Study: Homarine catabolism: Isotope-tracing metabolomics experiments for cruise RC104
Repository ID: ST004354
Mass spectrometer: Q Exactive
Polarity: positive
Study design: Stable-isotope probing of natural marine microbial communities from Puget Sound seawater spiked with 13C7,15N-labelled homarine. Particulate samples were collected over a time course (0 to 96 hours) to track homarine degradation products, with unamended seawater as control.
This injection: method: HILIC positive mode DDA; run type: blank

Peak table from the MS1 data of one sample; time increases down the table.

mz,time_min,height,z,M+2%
508.2750,1.69,1.2e4,-,-
252.1884,1.69,1.2e4,-,-
452.2487,1.69,1.2e4,-,-
612.3222,1.69,1.0e4,-,-
598.3067,1.69,9.8e3,-,-
308.2064,1.69,8.9e3,-,-
404.2274,1.69,8.9e3,-,-
124.0951,1.69,8.5e3,-,-
376.2326,1.69,8.5e3,-,-
335.1696,1.69,8.4e3,-,-
556.2961,1.69,8.3e3,-,-
340.2326,1.69,7.0e3,-,-
261.1330,1.72,3.2e4,-,-
183.1015,1.72,2.7e4,-,-
366.2119,1.72,2.6e4,-,-
123.0805,1.72,2.4e4,-,-
460.2756,1.72,2.0e4,-,-
524.2338,1.72,1.7e4,-,-
468.2103,1.72,1.6e4,-,-
298.1857,1.72,1.4e4,-,-
113.0599,1.72,1.4e4,-,-
336.2013,1.72,1.4e4,-,-
221.1696,1.72,1.4e4,-,-
243.1225,1.72,1.3e4,-,-
123.1169,1.72,1.2e4,-,-
119.0857,1.72,1.1e4,-,-
362.1805,1.72,1.1e4,-,-
280.1752,1.72,1.1e4,-,-
321.1541,1.72,1.1e4,-,-
199.0964,1.72,1.0e4,-,-
346.2220,1.72,9.5e3,-,-
323.1527,1.72,8.8e3,-,-
217.1545,1.72,8.7e3,-,-
318.1310,1.72,8.7e3,-,-
332.2064,1.72,8.6e3,-,-
213.0945,1.72,8.6e3,-,-
211.1328,1.72,8.2e3,-,-
109.1014,1.74,3.4e4,-,-
372.2225,1.74,2.8e4,-,-
226.1646,1.74,2.3e4,-,-
115.0756,1.74,2.0e4,-,-
149.1172,1.74,2.0e4,-,-
428.2124,1.74,1.9e4,-,-
484.2387,1.74,1.7e4,-,-
246.1698,1.74,1.6e4,-,-
305.1592,1.74,1.3e4,-,-
432.2800,1.74,1.3e4,-,-
494.2594,1.74,1.3e4,-,-
371.1826,1.74,1.2e4,-,-
211.1692,1.74,1.1e4,-,-
510.2547,1.74,1.0e4,-,-
181.1222,1.74,1.0e4,-,-
317.1592,1.74,9.9e3,-,-
334.1493,1.74,9.8e3,-,-
252.1439,1.74,9.3e3,-,-
482.2594,1.76,2.3e4,-,-
253.1643,1.76,2.3e4,-,-
452.2122,1.76,2.3e4,-,-
308.1701,1.76,2.0e4,-,-
246.2425,1.76,1.9e4,-,-
73.0654,1.76,1.5e4,-,-
424.1843,1.76,1.3e4,-,-
196.1178,1.76,1.1e4,-,-
390.1754,1.76,1.1e4,-,-
466.2279,1.76,1.1e4,-,-
188.1280,1.76,7.2e3,-,-
382.2068,1.79,1.7e4,-,-
216.1956,1.79,1.3e4,-,-
426.2330,1.79,1.2e4,-,-
117.0912,1.79,1.2e4,-,-
418.2068,1.79,1.1e4,-,-
223.1539,1.79,8.4e3,-,-
127.0754,1.79,7.8e3,-,-
73.0848,1.79,7.0e3,-,-
398.2017,1.81,1.5e4,-,-
552.2650,1.81,1.4e4,-,-
238.2011,1.81,1.4e4,-,-
214.1800,1.81,1.1e4,-,-
151.1117,1.81,1.0e4,-,-
230.1102,1.81,1.0e4,-,-
276.1806,1.81,9.2e3,-,-
304.2116,1.81,8.7e3,-,-
193.1587,1.81,8.4e3,-,-
326.1806,1.84,2.8e4,-,-
278.1595,1.84,2.5e4,-,-
312.2014,1.84,2.0e4,-,-
165.1121,1.84,2.0e4,-,-
327.2009,1.84,1.7e4,-,-
190.0320,1.84,1.4e4,-,-
354.2118,1.84,1.3e4,-,-
424.2173,1.84,1.1e4,-,-
291.1434,1.84,1.1e4,-,-
178.0992,1.84,8.0e3,-,-
454.2280,1.87,1.4e4,-,-
205.1070,1.87,1.1e4,-,-
187.0963,1.87,9.2e3,-,-
191.0306,1.89,2.8e4,-,-
158.1175,1.89,1.9e4,-,-
412.2174,1.89,1.2e4,-,-
218.1385,1.89,1.2e4,-,-
